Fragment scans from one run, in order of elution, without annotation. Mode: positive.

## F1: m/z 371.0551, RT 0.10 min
57.083;4%,
59.062;73%,
83.091;4%,
111.118;4%,
112.923;4%,
116.968;37%,
129.054;7%,
134.980;11%,
148.890;3%,
184.857;5%,
195.038;65%,
204.980;9%,
232.855;8%,
232.985;10%,
244.947;6%,
250.966;8%,
268.252;7%,
268.271;15%,
268.945;4%,
268.958;19%,
311.005;8%,
316.925;9%,
328.996;18%,
329.027;10%,
371.053;100%

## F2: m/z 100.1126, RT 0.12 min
55.054;100%,
83.083;79%,
100.109;64%

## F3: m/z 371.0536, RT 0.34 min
116.964;5%,
129.049;11%,
195.026;18%,
213.034;6%,
232.970;10%,
250.794;6%,
250.997;7%,
268.250;39%,
293.010;8%,
293.025;5%,
299.023;8%,
317.040;100%,
329.003;12%,
336.986;12%,
337.040;23%,
337.068;5%,
353.309;7%,
354.076;14%,
354.181;5%,
354.217;7%,
354.340;16%,
354.357;5%,
355.063;5%,
371.049;35%

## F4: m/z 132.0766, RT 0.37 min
86.093;23%,
87.052;8%,
90.052;100%,
114.063;6%

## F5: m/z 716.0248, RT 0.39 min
112.895;45%,
114.893;25%,
136.940;58%,
210.874;12%,
218.943;24%,
234.917;50%,
268.832;32%,
270.827;17%,
284.811;15%,
292.873;100%,
294.873;47%,
300.950;13%,
308.849;26%,
316.925;25%,
318.913;17%,
332.893;37%,
336.687;13%,
338.680;12%,
421.997;12%,
448.830;20%,
534.663;14%,
535.812;26%,
538.718;12%,
540.716;19%,
588.805;14%,
617.805;20%,
617.860;24%,
686.741;12%

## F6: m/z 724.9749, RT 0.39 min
112.896;14%,
114.893;13%,
136.940;30%,
234.916;71%,
268.830;8%,
270.829;13%,
272.830;8%,
288.801;7%,
292.873;25%,
294.873;28%,
296.872;9%,
308.856;8%,
316.923;7%,
332.894;100%,
334.887;7%,
430.868;19%,
446.733;8%,
452.810;8%,
468.790;7%,
526.739;9%,
528.742;11%,
528.845;74%,
542.717;7%,
544.717;9%,
550.788;8%,
566.737;7%,
626.712;23%,
626.821;74%

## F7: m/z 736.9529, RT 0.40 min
112.895;27%,
114.893;24%,
136.940;22%,
234.917;20%,
268.831;18%,
270.827;20%,
278.899;17%,
284.804;18%,
286.804;24%,
292.876;76%,
294.874;100%,
308.851;29%,
310.847;23%,
316.921;27%,
360.736;23%,
442.740;47%,
458.715;19%,
458.881;42%,
466.782;24%,
474.851;38%,
540.712;81%,
540.882;26%,
556.690;45%,
556.858;63%,
564.760;19%,
572.826;24%,
638.691;45%,
638.858;46%

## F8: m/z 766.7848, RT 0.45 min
112.898;19%,
136.943;14%,
217.001;9%,
218.938;11%,
234.916;18%,
292.874;81%,
308.856;38%,
316.923;22%,
332.892;22%,
390.855;25%,
414.899;15%,
472.853;32%,
472.875;11%,
488.824;70%,
496.912;8%,
504.803;9%,
530.832;9%,
570.828;51%,
570.850;17%,
586.792;37%,
586.820;9%,
586.841;8%,
586.863;11%,
602.763;9%,
668.801;49%,
668.853;14%,
668.874;9%,
766.782;100%

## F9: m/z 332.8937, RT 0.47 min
136.940;100%,
234.918;70%,
332.895;16%

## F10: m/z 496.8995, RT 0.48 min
136.941;68%,
176.877;7%,
218.278;5%,
218.942;44%,
219.012;11%,
219.027;14%,
234.914;19%,
234.936;6%,
259.084;51%,
259.118;8%,
260.087;100%,
261.086;24%,
261.105;37%,
270.944;5%,
300.947;28%,
316.920;54%,
317.066;4%,
332.892;17%,
336.016;6%,
353.020;6%,
353.039;7%,
364.027;9%,
398.921;11%,
398.984;6%,
399.008;27%,
436.957;15%,
437.052;14%,
460.904;8%

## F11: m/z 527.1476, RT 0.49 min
275.058;29%,
291.054;100%,
527.153;12%

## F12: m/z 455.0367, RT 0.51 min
136.940;27%,
218.944;36%,
219.022;13%,
275.059;100%,
355.068;4%,
455.035;12%

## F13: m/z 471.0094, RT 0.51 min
136.940;84%,
234.918;100%,
234.989;6%,
275.060;32%,
276.064;7%,
277.054;22%,
291.057;5%,
471.003;6%

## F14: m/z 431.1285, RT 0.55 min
116.969;20%,
195.036;100%,
371.013;6%,
431.132;10%

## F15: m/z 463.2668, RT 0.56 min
88.077;10%,
302.185;4%,
376.259;100%,
463.262;67%

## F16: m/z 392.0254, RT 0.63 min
56.965;5%,
149.023;13%,
196.032;6%,
208.053;7%,
225.055;6%,
226.058;12%,
244.065;4%,
252.033;4%,
269.044;6%,
270.051;11%,
271.940;8%,
287.054;7%,
288.055;32%,
290.902;5%,
320.902;7%,
331.048;33%,
332.050;100%,
374.250;12%,
375.250;20%,
376.258;23%

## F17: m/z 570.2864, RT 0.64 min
116.967;12%,
195.036;92%,
570.285;100%

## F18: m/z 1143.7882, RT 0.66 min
376.260;53%,
393.286;100%,
751.512;30%,
768.539;78%,
1143.790;19%

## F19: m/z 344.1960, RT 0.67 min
59.063;100%,
85.029;14%,
98.983;7%,
201.056;29%,
285.206;8%,
286.144;72%,
327.079;56%,
344.197;92%

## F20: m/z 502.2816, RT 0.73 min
88.077;19%,
119.087;7%,
135.079;4%,
217.015;6%,
279.233;4%,
281.139;2%,
295.115;1%,
297.236;1%,
297.247;1%,
308.124;3%,
367.293;1%,
397.209;1%,
405.371;1%,
405.946;2%,
405.973;1%,
413.339;3%,
415.213;17%,
415.252;1%,
431.345;4%,
431.367;2%,
441.922;2%,
441.978;2%,
449.359;3%,
467.344;2%,
467.370;7%,
485.363;2%,
485.387;5%,
502.281;100%

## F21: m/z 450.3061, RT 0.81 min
59.062;10%,
147.116;2%,
155.069;1%,
195.034;2%,
245.143;1%,
269.186;1%,
308.206;2%,
349.137;1%,
374.246;2%,
377.282;2%,
379.303;3%,
389.984;1%,
390.261;1%,
391.156;1%,
391.174;1%,
392.258;4%,
397.294;2%,
397.317;4%,
409.175;21%,
415.320;6%,
432.325;1%,
432.367;1%,
432.884;1%,
433.159;12%,
433.209;3%,
433.302;2%,
433.331;8%,
450.308;100%

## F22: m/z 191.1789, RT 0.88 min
55.056;33%,
77.037;15%,
79.058;15%,
91.050;5%,
107.088;17%,
117.064;6%,
119.084;42%,
135.105;13%,
135.116;100%,
161.105;14%,
191.177;84%

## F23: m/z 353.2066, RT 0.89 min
59.064;3%,
146.873;8%,
148.889;9%,
221.113;5%,
232.946;2%,
232.979;47%,
250.997;8%,
268.996;5%,
293.008;31%,
293.027;7%,
294.007;3%,
311.017;8%,
353.206;100%

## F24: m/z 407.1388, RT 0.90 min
59.065;2%,
91.064;1%,
93.069;1%,
149.018;1%,
175.015;1%,
185.046;1%,
202.984;2%,
284.021;1%,
285.027;2%,
287.006;8%,
295.031;1%,
298.084;1%,
303.034;2%,
338.961;3%,
346.017;9%,
346.973;2%,
347.018;15%,
347.034;9%,
347.150;1%,
351.083;3%,
351.099;6%,
389.325;3%,
389.354;1%,
390.122;1%,
390.207;1%,
390.242;8%,
390.271;5%,
407.140;100%

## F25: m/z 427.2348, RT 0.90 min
59.063;40%,
232.990;8%,
262.986;2%,
307.168;3%,
307.183;2%,
344.981;3%,
390.986;3%,
391.321;5%,
410.308;2%,
427.234;100%

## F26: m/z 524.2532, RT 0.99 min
331.130;12%,
377.094;11%,
387.183;8%,
387.199;6%,
395.100;34%,
433.155;10%,
449.736;5%,
451.161;100%,
507.219;5%,
524.248;14%

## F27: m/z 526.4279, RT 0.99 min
89.059;5%,
89.071;3%,
133.086;6%,
187.152;3%,
231.174;5%,
249.188;20%,
267.188;6%,
299.225;4%,
327.193;7%,
327.203;19%,
333.130;4%,
361.288;4%,
397.121;4%,
446.305;24%,
452.166;8%,
453.169;18%,
455.360;5%,
468.321;18%,
473.352;17%,
491.369;57%,
509.365;6%,
509.388;22%,
526.425;100%

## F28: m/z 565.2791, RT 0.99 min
59.063;5%,
159.020;2%,
195.034;15%,
329.003;4%,
371.047;13%,
371.069;9%,
505.266;1%,
505.317;21%,
505.350;4%,
506.230;10%,
506.245;2%,
509.194;4%,
509.221;9%,
565.284;100%

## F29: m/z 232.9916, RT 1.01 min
151.027;7%,
151.037;7%,
216.093;3%,
232.994;100%

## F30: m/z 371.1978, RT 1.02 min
59.063;100%,
116.964;6%,
175.013;27%,
187.164;5%,
195.036;31%,
268.266;37%,
309.222;6%,
315.123;21%,
315.142;20%,
371.197;84%

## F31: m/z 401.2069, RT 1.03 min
59.063;100%,
88.077;4%,
289.067;8%,
296.956;6%,
340.972;5%,
401.204;100%

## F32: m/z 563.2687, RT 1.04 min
59.064;19%,
503.114;20%,
503.270;7%,
503.293;5%,
504.221;10%,
527.318;8%,
563.260;100%

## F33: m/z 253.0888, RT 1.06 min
59.062;35%,
116.968;71%,
134.979;6%,
195.036;100%,
253.087;17%

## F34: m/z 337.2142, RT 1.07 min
59.063;21%,
107.092;2%,
109.102;2%,
116.967;4%,
131.085;3%,
174.923;12%,
193.085;2%,
194.087;4%,
195.039;3%,
201.043;11%,
216.947;14%,
238.108;7%,
276.970;2%,
277.017;7%,
277.031;23%,
277.057;2%,
278.023;4%,
279.092;41%,
279.109;9%,
295.164;2%,
302.215;5%,
319.218;4%,
337.214;100%

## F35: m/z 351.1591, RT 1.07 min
133.027;5%,
193.065;52%,
231.080;4%,
232.987;10%,
233.056;6%,
233.068;5%,
244.934;10%,
249.069;4%,
259.071;7%,
259.084;9%,
277.088;100%,
295.093;5%,
333.272;5%,
334.251;16%,
351.159;25%

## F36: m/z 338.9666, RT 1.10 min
95.096;9%,
98.974;29%,
98.979;12%,
158.997;72%,
159.032;17%,
171.024;16%,
176.919;8%,
177.008;8%,
219.011;58%,
219.045;36%,
227.048;5%,
256.952;19%,
256.965;34%,
278.956;58%,
279.023;8%,
283.111;46%,
338.970;100%

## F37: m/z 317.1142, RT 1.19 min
98.974;4%,
119.085;2%,
196.920;9%,
196.953;9%,
214.950;5%,
246.229;5%,
256.970;43%,
257.973;6%,
264.246;11%,
274.967;8%,
282.251;14%,
300.253;5%,
317.116;100%

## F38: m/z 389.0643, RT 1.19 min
116.968;28%,
134.978;4%,
195.036;100%,
371.051;23%,
389.068;6%

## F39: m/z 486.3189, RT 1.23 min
88.078;9%,
199.075;18%,
299.162;32%,
387.338;4%,
399.252;100%,
405.369;12%,
415.355;5%,
433.357;17%,
451.378;13%,
469.374;14%,
486.317;34%

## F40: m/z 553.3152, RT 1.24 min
104.108;1%,
195.040;4%,
379.860;2%,
493.333;3%,
495.331;13%,
518.395;1%,
536.407;9%,
553.310;100%

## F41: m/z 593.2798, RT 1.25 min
116.969;11%,
195.035;100%,
399.254;13%,
593.282;50%

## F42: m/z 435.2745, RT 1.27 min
193.012;74%,
195.039;6%,
211.021;15%,
305.140;100%,
314.981;13%,
314.997;17%,
323.139;5%,
323.157;11%,
374.989;8%,
418.346;7%,
435.269;18%

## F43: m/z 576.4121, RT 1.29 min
104.113;5%,
133.086;14%,
177.122;9%,
233.197;7%,
245.230;8%,
277.224;24%,
279.155;8%,
374.885;6%,
382.277;6%,
447.264;20%,
455.186;29%,
455.212;27%,
460.259;10%,
479.414;11%,
516.306;42%,
518.322;57%,
559.379;100%,
574.560;8%

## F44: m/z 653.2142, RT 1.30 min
59.062;29%,
184.071;25%,
195.035;14%,
254.095;13%,
413.294;8%,
515.401;14%,
533.216;14%,
533.260;19%,
543.342;10%,
573.443;5%,
592.297;20%,
593.285;30%,
636.386;10%,
653.206;100%

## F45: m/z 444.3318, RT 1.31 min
89.063;5%,
121.063;6%,
133.085;4%,
165.094;11%,
199.070;5%,
209.117;7%,
233.191;11%,
277.220;8%,
299.159;4%,
315.180;38%,
347.317;8%,
383.974;8%,
399.248;26%,
399.275;4%,
427.306;69%,
444.327;100%

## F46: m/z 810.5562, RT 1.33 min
89.059;1%,
133.083;1%,
177.115;1%,
247.203;2%,
273.220;1%,
291.231;3%,
335.255;1%,
566.317;1%,
616.174;16%,
793.503;4%,
793.539;5%,
807.963;1%,
810.558;100%

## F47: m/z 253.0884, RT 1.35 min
59.063;36%,
116.968;67%,
134.979;5%,
195.037;100%,
253.091;10%

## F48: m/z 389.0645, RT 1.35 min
116.968;32%,
134.978;4%,
195.036;100%,
371.054;23%,
389.064;8%

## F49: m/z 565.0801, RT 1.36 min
116.969;4%,
195.035;24%,
310.992;5%,
329.006;11%,
371.054;100%,
505.321;4%

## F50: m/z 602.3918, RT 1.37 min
104.108;5%,
184.074;11%,
526.334;7%,
544.338;100%,
602.391;11%

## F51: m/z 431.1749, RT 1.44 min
116.968;11%,
134.982;3%,
147.118;3%,
195.035;42%,
223.050;5%,
237.083;53%,
243.023;3%,
271.199;2%,
375.110;4%,
375.129;2%,
431.174;100%

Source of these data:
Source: Homo sapiens
Study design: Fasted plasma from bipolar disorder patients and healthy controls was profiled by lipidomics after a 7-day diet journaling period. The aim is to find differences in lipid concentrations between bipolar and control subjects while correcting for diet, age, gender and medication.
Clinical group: bipolar disorder (type I)
Method: positive mode QTOF
Material: fasted plasma
Study: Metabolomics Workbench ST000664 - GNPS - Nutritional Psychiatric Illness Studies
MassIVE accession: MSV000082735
